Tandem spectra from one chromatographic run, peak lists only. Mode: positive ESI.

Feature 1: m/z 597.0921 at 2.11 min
(163.039 100)
(237.005 15)
(252.977 13)
(255.017 26)
(273.028 61)
(274.035 9)
(377.984 9)
(378.990 59)
(379.994 15)
(435.060 25)

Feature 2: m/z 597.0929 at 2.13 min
(135.043 11)
(145.027 7)
(163.039 100)
(237.010 15)
(252.982 17)
(255.018 20)
(273.028 57)
(378.989 59)
(379.992 15)
(435.059 29)

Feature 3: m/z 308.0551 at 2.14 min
(135.045 12)
(145.028 11)
(163.038 41)
(193.016 13)
(211.031 12)
(227.020 20)
(229.040 11)
(237.008 19)
(255.019 36)
(273.028 100)

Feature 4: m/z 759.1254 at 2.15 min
(163.038 8)
(218.997 8)
(237.005 11)
(255.017 28)
(273.029 78)
(274.035 8)
(291.032 6)
(417.051 21)
(435.062 100)
(436.064 19)

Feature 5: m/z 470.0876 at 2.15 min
(135.043 13)
(145.028 8)
(163.040 100)
(164.039 9)
(181.050 26)
(237.006 19)
(255.016 18)
(273.029 83)
(291.043 10)
(435.062 16)

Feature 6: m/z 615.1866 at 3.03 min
(301.074 15)
(309.063 2)
(337.104 100)
(338.060 2)
(338.110 24)

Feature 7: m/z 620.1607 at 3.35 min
(224.055 17)
(242.066 100)
(260.077 64)
(393.972 17)
(455.988 16)
(475.994 18)
(477.989 30)
(540.005 79)
(558.017 30)
(620.163 20)

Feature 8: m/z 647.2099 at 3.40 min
(70.066 9)
(112.076 100)
(113.079 8)
(163.039 12)
(287.122 5)
(337.107 6)
(449.159 3)
(467.164 6)
(588.169 4)
(647.208 92)

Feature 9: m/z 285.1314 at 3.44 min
(117.034 10)
(123.043 5)
(135.045 12)
(145.029 10)
(153.018 100)
(163.038 45)
(179.035 4)
(229.040 5)
(237.024 3)
(283.031 2)

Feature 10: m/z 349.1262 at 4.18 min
(97.029 4)
(128.983 6)
(146.998 5)
(185.040 5)
(186.064 5)
(219.018 4)
(237.030 11)
(238.032 4)
(242.045 4)
(349.126 100)

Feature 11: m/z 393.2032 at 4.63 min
(152.074 10)
(163.039 9)
(166.086 33)
(180.102 17)
(208.097 100)
(209.100 8)
(226.106 25)
(241.097 13)
(255.112 61)
(256.117 17)

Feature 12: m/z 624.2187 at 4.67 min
(148.076 7)
(252.087 6)
(353.113 6)
(460.187 4)
(477.990 4)
(488.182 7)
(540.006 12)
(558.016 4)
(592.193 8)
(622.029 100)

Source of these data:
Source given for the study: food metagenome
Acquired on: maXis
Run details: material: food; extract: ethanol-water; method: C18 reverse phase, positive ESI, maXis Impact HD
Study: GFOP - Food - Plate1-26;28
